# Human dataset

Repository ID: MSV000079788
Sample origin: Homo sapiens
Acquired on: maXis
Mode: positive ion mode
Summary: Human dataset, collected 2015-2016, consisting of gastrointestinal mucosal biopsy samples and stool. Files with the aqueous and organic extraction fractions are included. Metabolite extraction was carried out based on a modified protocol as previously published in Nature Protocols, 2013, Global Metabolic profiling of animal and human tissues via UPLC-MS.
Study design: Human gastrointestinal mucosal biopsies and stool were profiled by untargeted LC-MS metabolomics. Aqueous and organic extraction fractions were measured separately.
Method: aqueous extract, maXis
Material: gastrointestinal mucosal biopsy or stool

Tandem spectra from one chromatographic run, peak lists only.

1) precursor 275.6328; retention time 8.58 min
MZ & rel_int \\
52.025 & 90 \\
104.109 & 144 \\
124.997 & 142 \\
134.893 & 139 \\
137.056 & 150 \\
142.973 & 91 \\
144.958 & 94 \\
165.040 & 89 \\
167.976 & 95 \\
168.924 & 117 \\
170.915 & 273 \\
176.029 & 97 \\
178.919 & 159 \\
180.908 & 132 \\
184.075 & 105 \\
186.923 & 129 \\
188.925 & 130 \\
193.965 & 115 \\
195.943 & 121 \\
196.928 & 326 \\
206.926 & 278 \\
207.936 & 89 \\
212.944 & 94 \\
213.933 & 93 \\
213.954 & 164 \\
214.940 & 496 \\
222.946 & 114 \\
227.938 & 94 \\
233.135 & 118 \\
237.990 & 294 \\
240.102 & 118 \\
254.008 & 93 \\
256.002 & 999 \\
257.234 & 90 \\
258.015 & 126 \\
259.999 & 142 \\

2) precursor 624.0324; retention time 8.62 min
MZ & rel_int \\
477.988 & 43 \\
540.005 & 129 \\
558.014 & 41 \\
622.029 & 999 \\

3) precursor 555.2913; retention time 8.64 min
MZ & rel_int \\
155.008 & 106 \\
188.926 & 87 \\
194.942 & 52 \\
195.943 & 190 \\
197.900 & 54 \\
208.926 & 85 \\
211.957 & 56 \\
213.955 & 999 \\
214.958 & 98 \\
226.940 & 78 \\
227.942 & 110 \\
231.965 & 123 \\
232.965 & 58 \\
244.953 & 83 \\
245.961 & 85 \\
251.971 & 116 \\
269.982 & 922 \\
270.986 & 77 \\
271.935 & 97 \\
271.983 & 71 \\
272.938 & 57 \\
273.985 & 48 \\
313.271 & 130 \\
416.054 & 80 \\
427.158 & 49 \\
435.172 & 52 \\
449.191 & 68 \\
451.179 & 92 \\
452.177 & 76 \\
453.178 & 46 \\
469.183 & 49 \\
483.175 & 108 \\
508.209 & 447 \\
509.216 & 258 \\
510.217 & 127 \\
536.164 & 75 \\

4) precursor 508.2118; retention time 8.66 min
MZ & rel_int \\
104.106 & 199 \\
124.999 & 92 \\
170.911 & 99 \\
184.073 & 886 \\
188.921 & 135 \\
195.946 & 338 \\
213.956 & 999 \\
214.959 & 87 \\
226.938 & 276 \\
231.966 & 110 \\
251.970 & 177 \\
268.891 & 115 \\
269.982 & 461 \\
271.979 & 138 \\
304.796 & 203 \\
306.903 & 131 \\
313.270 & 132 \\
322.808 & 187 \\
325.275 & 128 \\
329.829 & 166 \\
337.272 & 438 \\
340.824 & 233 \\
342.824 & 86 \\
347.840 & 106 \\
358.831 & 248 \\
360.824 & 130 \\
361.828 & 85 \\
365.849 & 187 \\
378.835 & 95 \\
383.862 & 97 \\
396.844 & 93 \\
414.855 & 83 \\
477.686 & 167 \\
477.909 & 158 \\
495.910 & 168 \\
508.211 & 113 \\

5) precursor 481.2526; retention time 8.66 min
MZ & rel_int \\
170.913 & 47 \\
188.923 & 45 \\
195.946 & 189 \\
208.927 & 52 \\
211.958 & 82 \\
213.956 & 999 \\
214.956 & 71 \\
215.957 & 99 \\
226.939 & 194 \\
231.967 & 67 \\
250.880 & 271 \\
251.971 & 131 \\
267.988 & 64 \\
268.891 & 294 \\
269.982 & 714 \\
270.983 & 51 \\
271.981 & 81 \\
275.909 & 78 \\
282.277 & 102 \\
293.920 & 119 \\
304.911 & 56 \\
305.905 & 47 \\
306.906 & 601 \\
313.273 & 764 \\
314.277 & 126 \\
315.279 & 48 \\
324.916 & 338 \\
331.937 & 103 \\
349.947 & 140 \\
362.931 & 536 \\
363.932 & 46 \\
380.939 & 94 \\
452.181 & 46 \\
465.166 & 77 \\

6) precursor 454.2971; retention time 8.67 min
MZ & rel_int \\
282.281 & 174 \\
313.275 & 999 \\
314.278 & 197 \\

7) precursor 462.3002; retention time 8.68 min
MZ & rel_int \\
98.984 & 50 \\
119.087 & 62 \\
121.100 & 50 \\
135.117 & 48 \\
142.026 & 51 \\
151.139 & 43 \\
155.011 & 74 \\
247.242 & 49 \\
290.285 & 999 \\
291.290 & 141 \\
308.296 & 493 \\
309.298 & 68 \\
388.263 & 105 \\
444.286 & 55 \\
462.299 & 130 \\

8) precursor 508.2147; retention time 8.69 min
MZ & rel_int \\
95.083 & 63 \\
96.090 & 66 \\
104.108 & 266 \\
125.000 & 114 \\
167.041 & 57 \\
181.025 & 89 \\
182.021 & 58 \\
184.074 & 999 \\
185.074 & 138 \\
208.930 & 81 \\
213.956 & 68 \\
221.968 & 79 \\
226.939 & 141 \\
228.940 & 58 \\
233.004 & 55 \\
239.972 & 64 \\
240.103 & 66 \\
244.948 & 81 \\
262.990 & 57 \\
290.292 & 73 \\
310.910 & 67 \\
313.268 & 115 \\
337.184 & 66 \\
337.275 & 115 \\
342.035 & 73 \\
393.210 & 65 \\
424.173 & 78 \\
426.187 & 69 \\
455.155 & 89 \\
457.175 & 65 \\
459.253 & 91 \\
460.255 & 81 \\
478.330 & 163 \\
479.329 & 191 \\
480.292 & 72 \\
496.342 & 96 \\

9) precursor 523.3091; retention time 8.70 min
MZ & rel_int \\
104.109 & 456 \\
125.002 & 105 \\
163.018 & 93 \\
181.030 & 41 \\
184.077 & 999 \\
185.080 & 53 \\
196.933 & 97 \\
211.036 & 59 \\
214.944 & 77 \\
220.042 & 72 \\
234.948 & 45 \\
237.997 & 75 \\
240.104 & 59 \\
252.960 & 87 \\
256.008 & 125 \\
313.279 & 85 \\
417.156 & 42 \\
419.261 & 81 \\
435.166 & 127 \\
453.177 & 44 \\
478.337 & 679 \\
479.340 & 174 \\
491.193 & 45 \\
494.241 & 299 \\
495.245 & 84 \\
496.348 & 150 \\
512.251 & 141 \\

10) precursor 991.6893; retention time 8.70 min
MZ & rel_int \\
104.109 & 138 \\
184.077 & 271 \\
478.337 & 57 \\
496.350 & 999 \\
497.352 & 318 \\
498.354 & 45 \\
991.691 & 194 \\

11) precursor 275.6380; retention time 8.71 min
MZ & rel_int \\
86.102 & 76 \\
104.108 & 278 \\
136.933 & 76 \\
146.977 & 125 \\
152.908 & 110 \\
156.970 & 78 \\
170.917 & 512 \\
178.922 & 169 \\
180.915 & 180 \\
180.937 & 102 \\
180.961 & 104 \\
184.075 & 287 \\
188.927 & 295 \\
190.922 & 84 \\
192.963 & 84 \\
194.940 & 225 \\
196.932 & 895 \\
206.928 & 566 \\
208.937 & 149 \\
213.958 & 87 \\
214.944 & 794 \\
222.001 & 102 \\
222.949 & 161 \\
232.951 & 94 \\
237.997 & 932 \\
238.998 & 86 \\
240.959 & 102 \\
244.957 & 91 \\
245.963 & 89 \\
252.961 & 223 \\
254.015 & 163 \\
256.007 & 999 \\
257.008 & 239 \\
258.017 & 79 \\
270.971 & 173 \\
274.014 & 169 \\

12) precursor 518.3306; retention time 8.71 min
MZ & rel_int \\
104.109 & 317 \\
146.984 & 195 \\
184.075 & 50 \\
313.279 & 205 \\
314.281 & 53 \\
459.256 & 999 \\
460.259 & 207 \\
461.261 & 40 \\
478.337 & 55 \\
518.330 & 144 \\

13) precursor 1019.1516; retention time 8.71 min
MZ & rel_int \\
104.109 & 433 \\
184.077 & 342 \\
478.337 & 99 \\
496.349 & 999 \\
497.351 & 226 \\
498.352 & 43 \\
550.269 & 103 \\
653.370 & 112 \\
654.372 & 44 \\
1019.152 & 104 \\

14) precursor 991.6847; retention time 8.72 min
MZ & rel_int \\
104.108 & 122 \\
184.076 & 228 \\
478.334 & 43 \\
496.346 & 999 \\
497.348 & 253 \\
991.684 & 95 \\

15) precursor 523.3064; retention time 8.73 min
MZ & rel_int \\
104.108 & 424 \\
125.001 & 106 \\
163.017 & 114 \\
181.028 & 46 \\
184.076 & 999 \\
185.078 & 52 \\
196.932 & 90 \\
211.036 & 52 \\
214.943 & 96 \\
220.040 & 101 \\
237.995 & 61 \\
240.101 & 71 \\
252.959 & 97 \\
256.006 & 141 \\
313.276 & 84 \\
339.293 & 163 \\
417.152 & 47 \\
419.261 & 96 \\
435.163 & 140 \\
453.175 & 56 \\
478.334 & 748 \\
479.337 & 191 \\
491.189 & 58 \\
494.238 & 333 \\
495.241 & 77 \\
496.344 & 154 \\
512.249 & 149 \\
513.250 & 44 \\

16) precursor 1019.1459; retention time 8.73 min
MZ & rel_int \\
104.108 & 454 \\
184.076 & 383 \\
478.334 & 88 \\
496.345 & 999 \\
497.347 & 285 \\
498.350 & 44 \\
550.265 & 93 \\
653.365 & 95 \\
1019.150 & 42 \\

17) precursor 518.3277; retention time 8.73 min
MZ & rel_int \\
104.108 & 380 \\
146.983 & 230 \\
184.076 & 53 \\
313.277 & 241 \\
314.280 & 60 \\
459.253 & 999 \\
460.255 & 240 \\
461.258 & 44 \\
478.334 & 51 \\
518.327 & 130 \\

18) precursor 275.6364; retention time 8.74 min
MZ & rel_int \\
104.109 & 85 \\
125.004 & 74 \\
127.867 & 66 \\
134.897 & 68 \\
137.046 & 72 \\
150.909 & 66 \\
152.907 & 87 \\
162.899 & 93 \\
166.063 & 105 \\
167.071 & 70 \\
170.916 & 316 \\
178.919 & 227 \\
179.924 & 88 \\
180.910 & 182 \\
184.076 & 241 \\
188.039 & 78 \\
188.926 & 160 \\
191.877 & 78 \\
196.930 & 815 \\
197.936 & 89 \\
206.927 & 356 \\
208.931 & 158 \\
212.946 & 69 \\
213.960 & 99 \\
214.942 & 617 \\
218.871 & 74 \\
218.923 & 67 \\
226.944 & 142 \\
236.003 & 116 \\
237.995 & 859 \\
240.004 & 95 \\
252.961 & 110 \\
256.005 & 999 \\
257.006 & 134 \\
258.003 & 107 \\
274.016 & 96 \\

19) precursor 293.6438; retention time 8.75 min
MZ & rel_int \\
95.088 & 45 \\
104.107 & 135 \\
115.959 & 205 \\
124.998 & 55 \\
133.970 & 56 \\
146.972 & 41 \\
168.919 & 45 \\
170.914 & 209 \\
178.918 & 131 \\
180.911 & 109 \\
184.074 & 199 \\
188.923 & 177 \\
193.964 & 60 \\
194.936 & 53 \\
196.929 & 522 \\
204.929 & 54 \\
206.924 & 205 \\
208.929 & 65 \\
212.944 & 70 \\
214.939 & 413 \\
221.998 & 51 \\
222.944 & 124 \\
226.938 & 85 \\
232.949 & 59 \\
235.997 & 88 \\
237.992 & 759 \\
240.006 & 60 \\
240.956 & 86 \\
252.955 & 390 \\
253.959 & 43 \\
254.006 & 115 \\
256.003 & 999 \\
257.003 & 76 \\
270.967 & 132 \\
274.013 & 109 \\
282.017 & 73 \\

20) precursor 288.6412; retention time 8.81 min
MZ & rel_int \\
98.984 & 115 \\
102.090 & 97 \\
104.107 & 126 \\
124.999 & 584 \\
134.987 & 73 \\
146.984 & 70 \\
151.019 & 77 \\
152.903 & 85 \\
163.020 & 77 \\
165.034 & 109 \\
166.062 & 90 \\
170.913 & 474 \\
178.918 & 158 \\
180.908 & 134 \\
181.026 & 248 \\
184.073 & 373 \\
188.924 & 263 \\
193.964 & 65 \\
194.933 & 95 \\
196.929 & 659 \\
206.925 & 284 \\
211.978 & 70 \\
212.944 & 60 \\
214.940 & 496 \\
215.941 & 68 \\
222.946 & 89 \\
226.938 & 73 \\
235.996 & 91 \\
237.992 & 905 \\
240.006 & 114 \\
240.098 & 637 \\
252.956 & 269 \\
254.007 & 94 \\
256.002 & 999 \\
257.006 & 82 \\
274.013 & 171 \\

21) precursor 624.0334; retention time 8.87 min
MZ & rel_int \\
477.988 & 64 \\
540.005 & 127 \\
622.029 & 999 \\

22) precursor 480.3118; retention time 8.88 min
MZ & rel_int \\
155.010 & 44 \\
308.295 & 177 \\
339.291 & 999 \\
340.294 & 216 \\

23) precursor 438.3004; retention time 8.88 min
MZ & rel_int \\
155.011 & 63 \\
266.286 & 999 \\
267.289 & 197 \\
284.295 & 256 \\
285.299 & 47 \\
364.262 & 61 \\
420.288 & 56 \\
438.299 & 96 \\

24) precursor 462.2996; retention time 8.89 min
MZ & rel_int \\
145.999 & 142 \\
176.993 & 467 \\
195.946 & 230 \\
208.881 & 120 \\
226.938 & 145 \\
237.974 & 125 \\
248.891 & 124 \\
250.882 & 543 \\
251.974 & 113 \\
260.875 & 123 \\
262.252 & 170 \\
266.285 & 643 \\
268.892 & 484 \\
284.294 & 431 \\
293.923 & 228 \\
306.908 & 596 \\
322.919 & 116 \\
324.919 & 295 \\
331.942 & 248 \\
337.266 & 158 \\
349.947 & 168 \\
356.224 & 163 \\
360.935 & 114 \\
361.937 & 109 \\
362.933 & 646 \\
399.225 & 254 \\
405.972 & 173 \\
406.975 & 110 \\
414.147 & 135 \\
416.165 & 238 \\
417.237 & 999 \\
418.189 & 216 \\
418.236 & 321 \\
434.192 & 183 \\
436.190 & 393 \\
460.279 & 119 \\

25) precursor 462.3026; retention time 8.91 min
MZ & rel_int \\
120.965 & 275 \\
145.999 & 128 \\
176.994 & 502 \\
188.953 & 180 \\
213.954 & 132 \\
216.109 & 128 \\
232.872 & 197 \\
244.972 & 172 \\
250.886 & 339 \\
266.283 & 332 \\
268.895 & 449 \\
284.305 & 182 \\
293.921 & 244 \\
306.913 & 342 \\
308.301 & 162 \\
324.922 & 369 \\
349.947 & 273 \\
362.939 & 307 \\
363.935 & 269 \\
364.263 & 168 \\
374.235 & 142 \\
380.943 & 168 \\
399.228 & 200 \\
414.161 & 172 \\
416.177 & 220 \\
417.175 & 170 \\
417.242 & 999 \\
418.244 & 422 \\
419.241 & 133 \\
420.292 & 178 \\
434.177 & 137 \\
436.193 & 170 \\
437.196 & 185 \\
459.293 & 128 \\
459.340 & 239 \\
460.281 & 132 \\

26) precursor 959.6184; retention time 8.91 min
MZ & rel_int \\
216.066 & 51 \\
308.297 & 67 \\
339.293 & 713 \\
340.295 & 173 \\
419.258 & 64 \\
462.302 & 223 \\
463.306 & 64 \\
480.313 & 999 \\
481.315 & 195 \\
522.358 & 119 \\

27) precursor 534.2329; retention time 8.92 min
MZ & rel_int \\
104.108 & 91 \\
109.102 & 95 \\
170.916 & 106 \\
180.908 & 94 \\
184.074 & 144 \\
188.925 & 88 \\
195.947 & 240 \\
208.933 & 186 \\
211.961 & 131 \\
213.959 & 999 \\
226.942 & 520 \\
227.946 & 93 \\
228.942 & 85 \\
231.968 & 94 \\
251.975 & 159 \\
269.984 & 457 \\
271.987 & 117 \\
333.156 & 149 \\
337.184 & 146 \\
340.827 & 87 \\
353.183 & 81 \\
355.195 & 178 \\
377.106 & 88 \\
415.140 & 176 \\
416.138 & 83 \\
417.150 & 124 \\
435.164 & 104 \\
436.163 & 78 \\
471.166 & 343 \\
473.180 & 639 \\
474.183 & 261 \\
489.174 & 179 \\
490.180 & 89 \\
491.190 & 782 \\
492.197 & 238 \\
497.097 & 80 \\

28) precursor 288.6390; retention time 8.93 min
MZ & rel_int \\
104.106 & 129 \\
124.999 & 227 \\
146.973 & 62 \\
152.902 & 51 \\
166.061 & 70 \\
170.913 & 287 \\
178.918 & 115 \\
180.908 & 112 \\
180.933 & 57 \\
181.025 & 124 \\
184.072 & 290 \\
188.922 & 231 \\
194.933 & 59 \\
196.928 & 668 \\
197.930 & 50 \\
206.923 & 318 \\
208.928 & 62 \\
211.975 & 50 \\
212.942 & 52 \\
213.951 & 55 \\
214.938 & 615 \\
222.943 & 108 \\
226.937 & 105 \\
235.996 & 65 \\
237.991 & 828 \\
238.993 & 78 \\
240.005 & 111 \\
240.097 & 226 \\
240.955 & 62 \\
252.954 & 394 \\
253.957 & 48 \\
254.007 & 77 \\
256.001 & 999 \\
257.003 & 108 \\
270.964 & 129 \\
274.011 & 95 \\

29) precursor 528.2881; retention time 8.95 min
MZ & rel_int \\
104.106 & 473 \\
105.108 & 60 \\
106.110 & 55 \\
125.000 & 129 \\
163.013 & 49 \\
184.071 & 999 \\
185.073 & 238 \\
186.076 & 254 \\
187.079 & 47 \\
211.034 & 75 \\
213.952 & 87 \\
220.037 & 83 \\
226.937 & 100 \\
237.992 & 45 \\
240.098 & 127 \\
252.953 & 59 \\
256.000 & 98 \\
295.023 & 45 \\
327.281 & 44 \\
337.178 & 135 \\
339.287 & 111 \\
340.289 & 55 \\
355.193 & 67 \\
462.327 & 53 \\
473.173 & 100 \\
480.341 & 162 \\
481.341 & 55 \\
490.212 & 43 \\
491.179 & 139 \\
492.181 & 61 \\
504.337 & 245 \\
505.343 & 97 \\
520.241 & 106 \\
522.352 & 108 \\
523.353 & 70 \\
525.360 & 117 \\

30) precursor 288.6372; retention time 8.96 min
MZ & rel_int \\
98.983 & 54 \\
104.105 & 113 \\
124.998 & 244 \\
146.973 & 60 \\
166.060 & 63 \\
170.911 & 267 \\
178.916 & 140 \\
180.907 & 100 \\
181.023 & 114 \\
184.071 & 275 \\
188.921 & 180 \\
196.927 & 697 \\
206.922 & 290 \\
208.926 & 44 \\
211.974 & 45 \\
214.937 & 526 \\
222.942 & 70 \\
226.938 & 62 \\
232.947 & 42 \\
235.994 & 44 \\
237.989 & 766 \\
238.991 & 67 \\
240.003 & 82 \\
240.095 & 176 \\
240.952 & 70 \\
252.952 & 312 \\
254.004 & 60 \\
255.999 & 999 \\
257.003 & 71 \\
270.962 & 106 \\
274.009 & 82 \\

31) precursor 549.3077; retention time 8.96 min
MZ & rel_int \\
104.105 & 452 \\
124.997 & 101 \\
163.012 & 59 \\
184.071 & 999 \\
185.074 & 41 \\
196.926 & 40 \\
211.030 & 44 \\
220.034 & 61 \\
240.095 & 72 \\
252.952 & 81 \\
256.000 & 107 \\
337.177 & 128 \\
339.283 & 72 \\
355.188 & 144 \\
445.264 & 75 \\
461.167 & 89 \\
504.337 & 468 \\
505.341 & 152 \\
520.240 & 404 \\
521.243 & 127 \\
522.346 & 180 \\
523.350 & 52 \\

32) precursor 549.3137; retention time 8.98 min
MZ & rel_int \\
104.107 & 361 \\
105.110 & 63 \\
125.000 & 110 \\
163.014 & 118 \\
181.028 & 44 \\
184.072 & 999 \\
185.079 & 101 \\
214.938 & 46 \\
222.086 & 74 \\
252.955 & 71 \\
256.003 & 177 \\
258.110 & 56 \\
335.165 & 102 \\
337.183 & 90 \\
338.188 & 40 \\
339.289 & 100 \\
355.191 & 164 \\
356.197 & 94 \\
445.268 & 118 \\
461.175 & 97 \\
491.185 & 60 \\
504.344 & 408 \\
505.345 & 193 \\
520.246 & 269 \\
521.250 & 90 \\
522.246 & 45 \\
522.354 & 148 \\
523.354 & 84 \\
547.377 & 122 \\

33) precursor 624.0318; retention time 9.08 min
MZ & rel_int \\
477.988 & 54 \\
540.005 & 125 \\
558.015 & 47 \\
622.029 & 999 \\

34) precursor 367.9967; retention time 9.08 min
MZ & rel_int \\
101.054 & 715 \\
126.968 & 738 \\
141.960 & 874 \\
173.869 & 715 \\
183.006 & 715 \\
210.878 & 738 \\
220.878 & 783 \\
223.040 & 693 \\
227.881 & 954 \\
232.995 & 704 \\
242.149 & 783 \\
245.897 & 749 \\
246.041 & 772 \\
248.895 & 681 \\
260.871 & 726 \\
269.821 & 681 \\
283.083 & 760 \\
284.844 & 795 \\
285.805 & 726 \\
299.876 & 704 \\
300.127 & 681 \\
303.910 & 726 \\
306.830 & 840 \\
312.024 & 726 \\
314.874 & 818 \\
317.883 & 760 \\
323.353 & 999 \\
325.143 & 999 \\
326.156 & 693 \\
326.971 & 715 \\
330.050 & 738 \\
348.880 & 681 \\
349.289 & 760 \\
356.657 & 897 \\
360.859 & 795 \\
366.141 & 772 \\

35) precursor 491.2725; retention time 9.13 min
MZ & rel_int \\
188.923 & 122 \\
195.946 & 196 \\
197.058 & 106 \\
213.954 & 321 \\
221.960 & 155 \\
226.939 & 183 \\
239.969 & 179 \\
250.879 & 426 \\
251.969 & 141 \\
268.890 & 651 \\
275.913 & 290 \\
292.299 & 999 \\
293.303 & 284 \\
293.923 & 224 \\
306.905 & 495 \\
310.308 & 480 \\
311.314 & 118 \\
324.917 & 391 \\
331.936 & 196 \\
349.945 & 236 \\
362.215 & 97 \\
362.933 & 684 \\
364.229 & 419 \\
365.233 & 134 \\
405.974 & 125 \\
419.161 & 191 \\
424.172 & 167 \\
426.186 & 184 \\
442.179 & 333 \\
443.187 & 118 \\
444.195 & 389 \\
445.197 & 160 \\
455.169 & 119 \\
457.177 & 109 \\
475.188 & 475 \\
476.190 & 129 \\

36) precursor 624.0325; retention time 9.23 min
MZ & rel_int \\
477.988 & 43 \\
540.005 & 107 \\
558.014 & 41 \\
622.029 & 999 \\

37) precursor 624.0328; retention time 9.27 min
MZ & rel_int \\
477.988 & 50 \\
540.005 & 123 \\
622.029 & 999 \\

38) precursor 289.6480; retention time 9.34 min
MZ & rel_int \\
107.062 & 52 \\
113.962 & 64 \\
114.962 & 62 \\
115.959 & 999 \\
128.872 & 87 \\
128.960 & 92 \\
131.970 & 74 \\
133.066 & 72 \\
133.970 & 295 \\
156.992 & 79 \\
165.059 & 81 \\
166.075 & 60 \\
170.020 & 54 \\
170.062 & 62 \\
170.913 & 69 \\
171.004 & 60 \\
172.861 & 89 \\
180.079 & 126 \\
182.093 & 100 \\
183.101 & 78 \\
184.990 & 68 \\
190.873 & 107 \\
197.091 & 54 \\
198.115 & 143 \\
201.864 & 60 \\
202.865 & 91 \\
208.882 & 166 \\
213.957 & 131 \\
214.938 & 72 \\
215.898 & 77 \\
226.897 & 78 \\
226.936 & 70 \\
227.956 & 68 \\
230.957 & 57 \\
237.990 & 189 \\
256.003 & 69 \\

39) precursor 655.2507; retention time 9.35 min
MZ & rel_int \\
109.106 & 88 \\
130.940 & 90 \\
133.087 & 90 \\
184.073 & 277 \\
188.047 & 105 \\
212.932 & 124 \\
226.942 & 141 \\
230.934 & 117 \\
238.934 & 137 \\
252.948 & 96 \\
254.933 & 100 \\
268.952 & 179 \\
285.954 & 120 \\
297.953 & 116 \\
310.956 & 144 \\
314.953 & 171 \\
319.799 & 100 \\
330.964 & 102 \\
332.964 & 999 \\
334.959 & 128 \\
341.131 & 120 \\
341.298 & 118 \\
370.986 & 212 \\
371.981 & 148 \\
386.995 & 127 \\
388.991 & 985 \\
389.998 & 199 \\
415.026 & 129 \\
477.913 & 91 \\
493.201 & 235 \\
507.301 & 95 \\
511.211 & 99 \\
511.811 & 90 \\
564.964 & 89 \\
565.715 & 120 \\
655.246 & 644 \\

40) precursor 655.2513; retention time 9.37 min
MZ & rel_int \\
98.987 & 109 \\
110.072 & 127 \\
120.082 & 113 \\
174.965 & 116 \\
184.074 & 225 \\
193.201 & 119 \\
225.930 & 183 \\
226.938 & 212 \\
230.934 & 166 \\
244.952 & 131 \\
261.993 & 109 \\
268.952 & 242 \\
298.961 & 111 \\
332.965 & 999 \\
333.963 & 158 \\
335.963 & 114 \\
341.302 & 202 \\
352.972 & 113 \\
370.979 & 204 \\
371.986 & 180 \\
387.000 & 113 \\
388.992 & 877 \\
389.995 & 271 \\
390.994 & 209 \\
439.895 & 122 \\
476.280 & 116 \\
487.929 & 124 \\
520.063 & 119 \\
552.210 & 122 \\
557.270 & 118 \\
616.170 & 175 \\
622.048 & 111 \\
635.197 & 129 \\
640.323 & 116 \\
653.270 & 124 \\
655.252 & 367 \\
